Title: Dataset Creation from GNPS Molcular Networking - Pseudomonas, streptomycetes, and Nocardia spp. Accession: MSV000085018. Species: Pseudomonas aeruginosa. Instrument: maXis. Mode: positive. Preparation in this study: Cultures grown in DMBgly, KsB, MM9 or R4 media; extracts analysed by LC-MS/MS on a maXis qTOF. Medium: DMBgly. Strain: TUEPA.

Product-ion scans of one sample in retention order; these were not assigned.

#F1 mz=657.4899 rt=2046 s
peak,mass/charge,INTENSITY (%)
1,59.0497,3
2,90.9771,2
3,101.0722,2
4,115.0856,1
5,135.0035,2
6,136.9819,1
7,158.9634,2
8,185.1882,1
9,190.0282,2
10,207.1443,1
11,209.1170,1
12,213.1126,2
13,223.0655,5
14,225.0430,4
15,299.0611,3
16,314.2840,1
17,327.2324,16
18,328.2391,3
19,329.2405,2
20,355.2643,51
21,356.2679,7
22,356.9582,1
23,357.2598,2
24,371.2583,5
25,389.2525,2
26,397.0697,1
27,541.3506,1
28,657.4907,100

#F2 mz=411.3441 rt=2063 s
peak,mass/charge,INTENSITY (%)
1,67.0537,1
2,71.0847,1
3,90.9780,2
4,121.1044,1
5,158.9625,1
6,168.9731,1
7,181.9276,1
8,182.9366,8
9,187.0760,1
10,189.0140,1
11,190.8156,2
12,200.9465,2
13,208.8290,1
14,214.0910,1
15,214.9087,1
16,236.9833,5
17,238.9990,1
18,246.0896,1
19,246.8801,7
20,247.0981,1
21,280.2060,1
22,301.1418,1
23,302.9417,5
24,343.1315,1
25,343.2216,1
26,365.1668,1
27,409.3091,1
28,411.3446,100

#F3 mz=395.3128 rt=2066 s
peak,mass/charge,INTENSITY (%)
1,88.0758,6
2,90.9759,10
3,101.0708,4
4,140.9405,4
5,142.9406,7
6,184.9873,7
7,191.0290,5
8,201.0042,5
9,202.9982,4
10,229.1996,15
11,230.2026,5
12,267.1028,6
13,268.1038,4
14,283.0982,8
15,309.1311,14
16,310.1348,11
17,311.1291,29
18,312.1320,4
19,327.2328,32
20,329.2446,4
21,351.1606,9
22,351.1776,47
23,352.1816,47
24,353.1753,100
25,353.3026,4
26,354.1795,29
27,355.1698,8
28,395.3135,49

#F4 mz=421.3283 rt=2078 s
peak,mass/charge,INTENSITY (%)
1,71.0850,13
2,74.0592,9
3,85.1005,4
4,90.9785,6
5,109.1004,5
6,115.0852,13
7,166.9574,4
8,176.0652,4
9,182.9384,4
10,201.1662,4
11,205.0101,23
12,205.1571,16
13,207.0259,83
14,208.0314,10
15,209.0252,6
16,225.0384,14
17,236.9827,13
18,241.0130,15
19,243.0081,4
20,263.0882,74
21,265.0868,9
22,266.1875,4
23,327.0314,13
24,337.2017,4
25,351.1770,8
26,355.1497,4
27,419.3120,6
28,421.3291,100

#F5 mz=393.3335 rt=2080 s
peak,mass/charge,INTENSITY (%)
1,71.0857,2
2,88.0762,2
3,229.1979,13
4,230.2009,2
5,263.2046,9
6,264.2081,3
7,281.0981,3
8,309.1307,25
9,310.1341,4
10,311.1288,14
11,327.2325,20
12,328.2364,3
13,349.1624,9
14,350.1626,4
15,351.1778,100
16,352.1815,24
17,353.1763,59
18,354.1785,13
19,393.3338,17

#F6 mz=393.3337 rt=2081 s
peak,mass/charge,INTENSITY (%)
1,88.0752,4
2,90.9755,2
3,229.1992,17
4,230.2040,4
5,231.1175,3
6,263.2047,7
7,309.1310,22
8,310.1351,4
9,311.1303,14
10,312.1338,3
11,327.2331,19
12,328.2364,4
13,349.1621,10
14,350.1659,4
15,351.1778,100
16,352.1821,21
17,353.1768,63
18,354.1789,12
19,355.1757,3
20,393.3345,38

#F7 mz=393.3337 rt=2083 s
peak,mass/charge,INTENSITY (%)
1,90.9759,3
2,229.1985,16
3,230.2021,3
4,263.2046,7
5,281.1007,4
6,309.1309,17
7,310.1330,7
8,311.1287,13
9,327.2320,7
10,349.1619,10
11,351.1779,100
12,352.1805,32
13,353.1762,65
14,354.1797,12
15,355.1721,2
16,391.3077,2
17,393.3343,43

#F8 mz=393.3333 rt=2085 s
peak,mass/charge,INTENSITY (%)
1,88.0763,2
2,90.9768,5
3,229.1974,8
4,263.2058,8
5,309.1309,23
6,310.1327,5
7,311.1277,11
8,312.1302,3
9,327.2340,10
10,349.1608,11
11,351.1780,100
12,352.1809,21
13,353.1766,55
14,353.3067,2
15,354.1779,7
16,355.1539,2
17,391.3067,3
18,393.3347,49

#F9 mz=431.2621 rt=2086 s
peak,mass/charge,INTENSITY (%)
1,83.0851,2
2,90.9764,5
3,95.0849,2
4,110.0701,2
5,140.0807,3
6,153.0871,2
7,158.9650,2
8,169.0843,2
9,197.1154,4
10,202.0653,2
11,203.0711,3
12,213.0924,3
13,226.9504,2
14,229.1046,2
15,238.2546,7
16,262.0689,4
17,263.0742,13
18,263.2040,4
19,264.0760,3
20,264.2072,2
21,265.0713,2
22,305.2468,2
23,311.2948,2
24,351.1759,5
25,389.2064,2
26,389.2851,2
27,429.3191,22
28,431.2628,100

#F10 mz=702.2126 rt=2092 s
peak,mass/charge,INTENSITY (%)
1,73.0467,11
2,207.0318,4
3,223.0640,31
4,224.0647,7
5,225.0438,6
6,266.9993,11
7,281.0514,14
8,282.0521,4
9,285.0100,17
10,286.0103,4
11,297.0824,7
12,299.0620,26
13,300.0625,6
14,301.0589,4
15,341.0182,16
16,342.0179,5
17,355.0702,100
18,356.0709,29
19,357.0684,21
20,358.0687,5
21,359.0286,41
22,360.0295,13
23,361.0266,7
24,371.1013,14
25,372.1023,4
26,429.0894,17
27,430.0904,7
28,431.0872,6

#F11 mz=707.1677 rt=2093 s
peak,mass/charge,INTENSITY (%)
1,73.0468,2
2,73.0644,3
3,117.0909,4
4,189.1484,11
5,223.0636,3
6,224.0651,2
7,225.0624,1
8,283.0482,1
9,285.0102,1
10,287.0085,1
11,299.0611,2
12,300.0618,1
13,301.0597,2
14,341.0180,2
15,343.0167,2
16,355.0702,6
17,356.0708,7
18,357.0685,9
19,358.0685,4
20,359.0291,2
21,359.0674,2
22,360.0283,3
23,361.0266,3
24,362.0264,1
25,373.1014,1
26,430.0899,1
27,431.0883,2
28,707.1695,100

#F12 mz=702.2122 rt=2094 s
peak,mass/charge,INTENSITY (%)
1,73.0467,8
2,207.0328,5
3,223.0638,28
4,224.0651,6
5,225.0426,6
6,225.0613,4
7,266.9991,9
8,281.0515,15
9,285.0096,19
10,286.0100,4
11,297.0826,7
12,299.0620,24
13,300.0625,6
14,301.0606,4
15,341.0180,17
16,342.0195,6
17,355.0700,100
18,356.0707,34
19,357.0683,20
20,358.0673,5
21,359.0288,39
22,360.0295,12
23,361.0257,8
24,371.1011,13
25,372.1025,4
26,429.0890,20
27,430.0890,7
28,431.0879,5
